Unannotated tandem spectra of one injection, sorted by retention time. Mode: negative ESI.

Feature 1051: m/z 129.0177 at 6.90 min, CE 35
68.0491 343
69.0243 127
69.0523 872
70.0557 931
73.0278 481
74.0312 121
85.0281 292
87.0435 999
88.0389 518
113.0223 147

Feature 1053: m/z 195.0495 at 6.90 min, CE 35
59.0124 123
71.0123 98
72.9915 60
75.0072 999
87.0072 101
89.0228 155
99.0070 51
129.0177 218
177.0389 278
195.0496 762

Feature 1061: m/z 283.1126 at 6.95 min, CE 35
72.0075 999
98.0596 171
116.0338 324
118.0403 285
118.0493 169
128.0334 156
138.9860 172
160.0600 938
161.0636 248
162.0667 949

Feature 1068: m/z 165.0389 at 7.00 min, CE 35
59.0124 48
71.0122 42
72.9915 81
75.0072 999
79.9557 103
87.0072 69
121.0278 128
129.0177 240
147.0284 40
165.0389 660

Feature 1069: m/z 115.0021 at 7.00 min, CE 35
58.0365 28
59.0125 27
68.9942 52
71.0123 999
71.0487 47
72.0440 38
86.0315 67
87.0346 75
98.0233 33
115.0020 101

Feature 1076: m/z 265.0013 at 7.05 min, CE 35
78.9173 999
80.9152 83

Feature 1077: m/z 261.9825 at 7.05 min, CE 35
78.9173 391
80.9152 999

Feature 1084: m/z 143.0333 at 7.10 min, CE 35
56.9943 189
71.0123 999
72.9916 90
83.0487 311
87.0074 347
87.0344 108
101.0592 523
102.0542 161
115.0019 635
127.0495 117

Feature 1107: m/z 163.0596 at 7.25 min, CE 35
71.0123 999
72.0157 400
73.0191 714
74.0223 307
86.0313 686
87.0348 605
97.0191 481
114.0263 239
115.0295 622
124.0059 236

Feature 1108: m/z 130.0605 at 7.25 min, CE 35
57.0330 81
71.0123 299
73.0279 221
85.0279 750
86.0312 129
87.0436 228
88.0388 658
89.0421 999
101.0228 91
113.0229 330

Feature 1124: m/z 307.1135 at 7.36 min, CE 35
82.0282 381
84.0439 314
113.0705 168
124.0058 390
125.0704 128
143.0810 359
145.0602 340
170.0443 142
180.0862 480
187.0709 999

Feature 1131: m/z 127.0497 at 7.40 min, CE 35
58.9924 38
68.9942 34
88.0388 999

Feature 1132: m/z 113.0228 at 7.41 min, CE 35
55.0174 42
57.0331 169
67.0174 45
68.9942 51
83.0122 46
84.0201 152
85.0279 999
86.0313 75
95.0122 84
113.0228 150

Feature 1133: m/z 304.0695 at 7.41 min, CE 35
79.9557 69
124.0057 999

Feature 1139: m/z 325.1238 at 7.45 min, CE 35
109.0392 25
125.0340 32
127.0496 180
128.0336 71
145.0602 999

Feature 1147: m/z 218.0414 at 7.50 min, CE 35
84.0120 437
124.0060 999
139.8898 555
181.1318 454

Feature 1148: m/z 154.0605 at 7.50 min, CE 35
61.0190 42
72.0075 63
74.0224 43
81.0442 54
93.0442 366
108.0551 52
110.0707 138
136.0502 56
137.0340 371
154.0606 999

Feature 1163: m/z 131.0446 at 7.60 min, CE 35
66.0506 385
70.0666 373
72.9916 993
80.9634 539
86.0233 999
86.0312 567
87.0349 800
89.0421 492
90.9697 695
116.0238 656

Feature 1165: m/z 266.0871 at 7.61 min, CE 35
59.0124 74
66.0333 110
72.0075 92
84.0439 336
102.0544 90
104.0336 184
112.0388 60
114.0544 102
116.0337 80
146.0443 999

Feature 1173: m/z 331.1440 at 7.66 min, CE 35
109.0393 25
125.0339 30
127.0497 186
128.0336 67
145.0602 999

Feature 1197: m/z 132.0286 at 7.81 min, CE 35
62.9626 137
86.0231 65
88.0388 999
90.9698 70
100.8936 44
114.0378 60
115.0218 68
132.0287 371

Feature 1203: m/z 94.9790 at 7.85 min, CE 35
76.9684 999
94.9790 578

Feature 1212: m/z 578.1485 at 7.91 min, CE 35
79.9554 26
80.9636 22
124.0057 32
166.0163 999
286.0587 32

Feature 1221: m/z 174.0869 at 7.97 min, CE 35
58.0284 27
59.0124 30
71.0123 37
88.0388 118
115.0020 24
130.0493 29
131.0809 999
132.0845 65

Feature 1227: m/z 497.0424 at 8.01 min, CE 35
74.0231 44
86.0233 60
114.0544 45
143.0811 138
155.0806 53
157.0968 999
166.0165 47
313.0507 38
337.9887 40
365.0723 66

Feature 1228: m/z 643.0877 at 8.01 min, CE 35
267.0459 252
269.0620 375
285.0359 53
295.0411 226
313.0517 999
329.0286 92
369.0076 61
495.0854 65
509.1009 99
539.0778 61

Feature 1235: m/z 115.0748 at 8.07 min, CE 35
58.9242 51
59.0124 109
59.0204 50
59.9838 42
68.9943 100
69.0850 46
71.0123 999
71.0486 183
74.0232 286
115.0747 612

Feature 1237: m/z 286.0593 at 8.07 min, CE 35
79.9556 68
80.9636 79
124.0057 65
136.0056 36
166.0163 999

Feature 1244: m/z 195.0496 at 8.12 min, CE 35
71.0123 141
75.0072 999
80.9637 151
87.0072 152
89.0229 121
103.0019 118
129.0177 410
159.0283 147
177.0391 178
195.0494 831

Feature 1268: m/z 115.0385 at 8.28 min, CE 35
59.0125 43
60.9916 268
71.0123 47
72.0077 38
72.9684 93
73.0279 999
74.0233 38
74.9923 46
99.0071 29
99.9243 25

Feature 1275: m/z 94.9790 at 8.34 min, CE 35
76.9684 999
94.9790 507

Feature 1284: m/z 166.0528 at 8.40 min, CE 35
68.9942 115
79.9557 357
80.9636 30
94.0282 10
122.0231 42
122.0315 15
122.9658 19
124.0057 10
140.9764 8
166.0527 999

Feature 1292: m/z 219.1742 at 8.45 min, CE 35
219.0903 13
219.1742 999
219.2174 12
219.2503 6
219.2721 6

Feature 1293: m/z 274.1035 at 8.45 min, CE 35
82.0283 37
84.0439 51
101.0703 42
127.0495 294
128.0336 878
145.0602 999
194.0921 195
212.1027 91
238.0826 153
256.0932 54

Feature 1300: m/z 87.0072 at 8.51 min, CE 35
59.0123 34
72.9914 158
87.0072 999

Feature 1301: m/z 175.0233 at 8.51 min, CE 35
69.0330 121
78.9574 40
81.0442 22
85.0280 29
87.0072 999
88.0106 70
112.0104 24
113.0139 39
113.0228 64
156.9417 84

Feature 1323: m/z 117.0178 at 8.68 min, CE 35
60.9916 57
72.9682 25
73.0279 999
74.0312 38
99.0071 99
117.0177 244

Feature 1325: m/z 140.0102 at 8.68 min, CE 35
74.9922 288
78.9574 999
140.0096 68

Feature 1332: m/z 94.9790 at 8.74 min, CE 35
76.9684 999
94.9790 502

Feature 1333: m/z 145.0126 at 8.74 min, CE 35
56.9944 24
57.0331 89
71.0125 33
73.0280 193
83.0124 21
99.0074 21
101.0228 999
102.0260 90
145.0127 108

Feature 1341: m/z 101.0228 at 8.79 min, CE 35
50.0396 22
56.9943 999
57.0330 61
60.9916 555
73.0278 71
99.0409 36
101.0228 508

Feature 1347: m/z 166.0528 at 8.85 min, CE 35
68.9942 121
73.0278 9
79.9557 382
80.9637 31
86.9683 28
122.0313 18
122.9660 24
140.9762 12
166.0527 999

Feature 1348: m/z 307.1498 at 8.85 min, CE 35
125.1068 41
145.0966 135
187.1073 999

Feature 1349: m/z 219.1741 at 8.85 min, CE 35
78.9574 7
219.1742 999

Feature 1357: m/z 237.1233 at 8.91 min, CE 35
78.9574 449
96.9680 373
138.9864 35
140.0102 263
166.0525 203
193.1325 138
218.8909 40
218.9095 49
222.1508 35
237.1232 999

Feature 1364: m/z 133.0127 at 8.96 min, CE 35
71.0123 452
72.0156 44
72.9915 93
89.0228 70
115.0021 999
116.0054 117
133.0125 405

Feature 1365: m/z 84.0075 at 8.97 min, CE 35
62.6248 920
74.6332 759
77.6380 999

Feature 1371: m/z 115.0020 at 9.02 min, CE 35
61.0025 35
68.9943 59
71.0123 999
71.0487 110
72.0157 49
115.0022 119

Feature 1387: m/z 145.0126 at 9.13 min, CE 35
56.9942 177
57.0331 65
71.0124 25
73.0279 174
78.9573 31
83.0486 61
101.0228 999
101.0592 83
102.0261 83
145.0125 108

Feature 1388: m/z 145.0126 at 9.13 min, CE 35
57.0333 284
59.0127 389
75.0075 434
85.0282 559
87.0074 825
102.0266 321
103.0299 999
114.0110 311
129.0182 610

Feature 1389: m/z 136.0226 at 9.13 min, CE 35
73.0190 214
73.9949 55
74.0224 210
74.9983 47
78.9575 184
91.0294 29
92.0329 45
118.0121 999
119.0154 66
136.0226 378

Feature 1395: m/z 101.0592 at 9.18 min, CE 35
56.9943 844
57.0330 23
60.9916 480
71.0124 27
73.0277 18
84.9416 17
99.0415 31
101.0591 999

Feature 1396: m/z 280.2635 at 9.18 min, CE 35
58.0283 641
78.9574 209
164.9850 203
182.9955 354
212.7597 143
261.9014 179
262.8983 573
280.2626 999

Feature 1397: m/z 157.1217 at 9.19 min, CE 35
69.0328 35
75.0159 30
78.9575 88
90.9697 83
97.0642 33
113.0591 110
113.0951 29
157.1218 999

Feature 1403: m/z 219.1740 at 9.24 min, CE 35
78.9573 6
219.1741 999

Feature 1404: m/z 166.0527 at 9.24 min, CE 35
68.9942 176
79.9557 331
80.9636 31
122.0313 18
166.0527 999

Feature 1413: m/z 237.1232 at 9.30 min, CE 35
61.0283 37
78.9575 543
96.9679 41
138.9861 236
166.0537 215
172.8026 41
191.2320 37
193.1336 159
218.8912 130
237.1234 999

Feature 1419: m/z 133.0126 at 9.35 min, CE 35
71.0123 465
72.0157 40
72.9915 90
89.0229 65
115.0021 999
116.0055 132
133.0125 387

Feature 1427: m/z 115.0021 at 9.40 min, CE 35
59.0123 32
68.9942 55
71.0123 999
71.0486 69
74.0236 25
115.0021 96

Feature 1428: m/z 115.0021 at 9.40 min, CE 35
55.9090 70
60.9915 999
61.9793 80
71.0484 90
72.9681 378
73.0279 953
74.0229 108
74.9923 143
99.9240 267

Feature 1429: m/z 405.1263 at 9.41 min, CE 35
78.9575 144
89.0227 61
96.9680 429
101.0226 66
125.1068 308
130.0854 57
145.0966 739
155.1178 66
167.1175 142
187.1073 999

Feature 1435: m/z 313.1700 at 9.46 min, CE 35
61.0190 124
74.0221 77
78.9572 132
92.0330 72
127.1134 698
130.0858 163
145.0966 999
171.1311 220
189.1139 697
276.8689 131

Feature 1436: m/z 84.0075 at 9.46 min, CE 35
56.0585 772
75.5945 999

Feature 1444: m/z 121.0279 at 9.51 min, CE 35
59.9600 67
78.9581 82
93.0328 277
94.9913 251
121.0278 999

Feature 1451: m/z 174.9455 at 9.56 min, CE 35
78.9574 999
158.9238 244

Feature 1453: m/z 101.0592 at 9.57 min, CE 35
56.9943 999
60.9916 585
73.0279 21
99.0410 35
101.0592 941

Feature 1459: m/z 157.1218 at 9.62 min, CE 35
72.9917 32
74.9925 39
78.9574 80
84.0816 24
90.9698 463
113.0591 95
157.1219 999

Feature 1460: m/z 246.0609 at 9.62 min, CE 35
52.0768 67
60.9914 170
66.0502 81
96.0437 145
114.0545 322
140.0701 760
151.8171 81
158.0807 999
167.0338 125
184.0615 146

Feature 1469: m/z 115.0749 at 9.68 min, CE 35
68.9943 148
71.0123 999
71.0486 308
72.0441 65
75.0847 63
79.9556 86
87.0548 86
115.0749 677

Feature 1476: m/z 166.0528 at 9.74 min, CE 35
68.9942 153
79.9557 365
80.9636 30
122.0312 17
122.9657 21
140.9763 8
166.0527 999

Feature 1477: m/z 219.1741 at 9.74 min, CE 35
78.9573 9
84.0439 6
200.9010 10
219.1743 999

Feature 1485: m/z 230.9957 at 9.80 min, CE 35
95.9508 34
107.0486 108
151.0385 999
187.0054 25
230.9959 175

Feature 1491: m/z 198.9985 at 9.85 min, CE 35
58.9924 236
62.9626 48
68.9941 272
78.9575 202
80.9636 20
128.9952 999
130.9910 21
146.9859 152
176.9408 50

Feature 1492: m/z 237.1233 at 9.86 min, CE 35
59.0122 18
78.9574 233
104.0365 20
138.9864 28
164.1488 17
166.0525 116
193.1330 144
200.9000 34
218.9088 64
237.1233 999

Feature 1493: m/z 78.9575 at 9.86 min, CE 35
78.9174 13
78.9574 999

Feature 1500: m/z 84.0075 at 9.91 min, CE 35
51.4573 835
52.0931 974
57.9395 804
58.9447 999
62.2998 820
75.3640 851

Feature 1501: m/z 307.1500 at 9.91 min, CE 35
101.0230 48
145.0966 999
187.1070 31
217.1178 28

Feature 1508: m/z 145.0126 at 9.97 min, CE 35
56.9943 999
60.9916 125
73.0278 127
78.9575 208
83.0488 169
100.9837 103
101.0228 510
101.0593 295
102.0546 421
128.0338 203

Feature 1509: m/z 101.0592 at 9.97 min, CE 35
56.9943 999
60.9916 527
73.0279 20
74.9924 21
99.0412 58
101.0592 689

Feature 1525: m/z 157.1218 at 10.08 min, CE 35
74.9922 44
78.9573 65
90.9698 869
113.0590 116
134.9709 30
157.1218 999

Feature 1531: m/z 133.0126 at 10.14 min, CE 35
51.0248 33
56.9202 28
71.0123 455
72.9914 89
90.9698 160
95.9853 36
115.0021 999
115.9194 38
116.0054 71
133.0123 392

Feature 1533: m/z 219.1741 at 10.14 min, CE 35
78.9574 10
200.9000 5
219.1742 999

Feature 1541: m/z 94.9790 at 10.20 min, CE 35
76.9684 999
94.9790 573

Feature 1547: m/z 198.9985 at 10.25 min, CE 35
58.9924 219
62.9624 20
68.9941 259
78.9575 74
128.9952 999
130.9908 22
146.9860 159
176.9408 36
181.1336 20

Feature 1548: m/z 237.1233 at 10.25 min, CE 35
59.0122 34
78.9575 110
94.9790 59
128.1449 21
166.0529 121
176.0002 17
185.9695 18
193.1330 126
218.9097 50
237.1233 999

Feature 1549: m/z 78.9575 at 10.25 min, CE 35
78.9174 17
78.9371 15
78.9574 999

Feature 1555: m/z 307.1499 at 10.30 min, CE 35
96.9585 82
101.0228 49
145.0966 999
187.1075 20
217.1184 22

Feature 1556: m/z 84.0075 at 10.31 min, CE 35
61.0297 893
70.6494 999

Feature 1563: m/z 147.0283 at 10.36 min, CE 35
85.0279 584
87.0070 741
101.0227 211
147.0280 999

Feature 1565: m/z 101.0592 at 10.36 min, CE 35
56.9943 893
57.0331 20
60.9916 484
99.0409 42
101.0592 999

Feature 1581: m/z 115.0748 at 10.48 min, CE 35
68.9941 151
71.0123 999
71.0487 254
90.9018 58
115.0748 578

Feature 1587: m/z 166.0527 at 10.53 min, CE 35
68.9942 223
78.9573 22
79.9557 370
80.9635 26
122.0309 15
166.0527 999

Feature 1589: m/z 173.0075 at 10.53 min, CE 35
85.0279 999
86.0312 76
111.0072 112
129.0176 134
154.9458 26

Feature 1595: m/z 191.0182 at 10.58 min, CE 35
57.0331 25
85.0279 293
86.0312 27
87.0072 453
88.0106 31
111.0071 999
112.0105 95
129.0177 67
191.0182 66

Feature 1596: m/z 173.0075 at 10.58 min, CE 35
78.9572 105
85.0279 115
86.0312 927
87.0347 782
88.0379 134
94.9789 239
113.0137 133
130.0210 72
131.0243 172
156.9253 999

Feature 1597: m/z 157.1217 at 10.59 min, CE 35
71.0123 27
82.9780 27
83.1130 25
86.9625 29
90.9697 102
99.8917 28
113.0593 84
157.1218 999

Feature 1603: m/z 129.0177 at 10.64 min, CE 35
58.9924 226
68.9942 233
85.0279 999
85.0480 22
86.0312 105
129.0174 61

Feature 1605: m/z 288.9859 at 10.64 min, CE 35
85.0279 99
87.0072 173
96.9585 999
111.0072 856
129.0177 67
173.0074 46
191.0182 533

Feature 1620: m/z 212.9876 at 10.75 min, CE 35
74.9922 61
86.9684 69
87.0072 253
117.0029 33
125.0077 80
126.9871 999
141.0027 109
144.9976 177
168.9979 45
187.0084 64

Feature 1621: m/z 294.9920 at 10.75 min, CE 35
111.0072 999
112.0106 48
129.0176 28
136.9866 29
138.9860 56
154.9971 121
155.0137 29
199.0035 62
294.9919 42

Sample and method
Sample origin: Mus musculus
MS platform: Thermo Q Exactive Orbitrap
Material: maternal serum
Health: normal pregnancy (euglycemic)
Time: embryonic day 12
Genotype: wild type dam
Treatment: 13C-glucose infusion of dam for 3 hours
This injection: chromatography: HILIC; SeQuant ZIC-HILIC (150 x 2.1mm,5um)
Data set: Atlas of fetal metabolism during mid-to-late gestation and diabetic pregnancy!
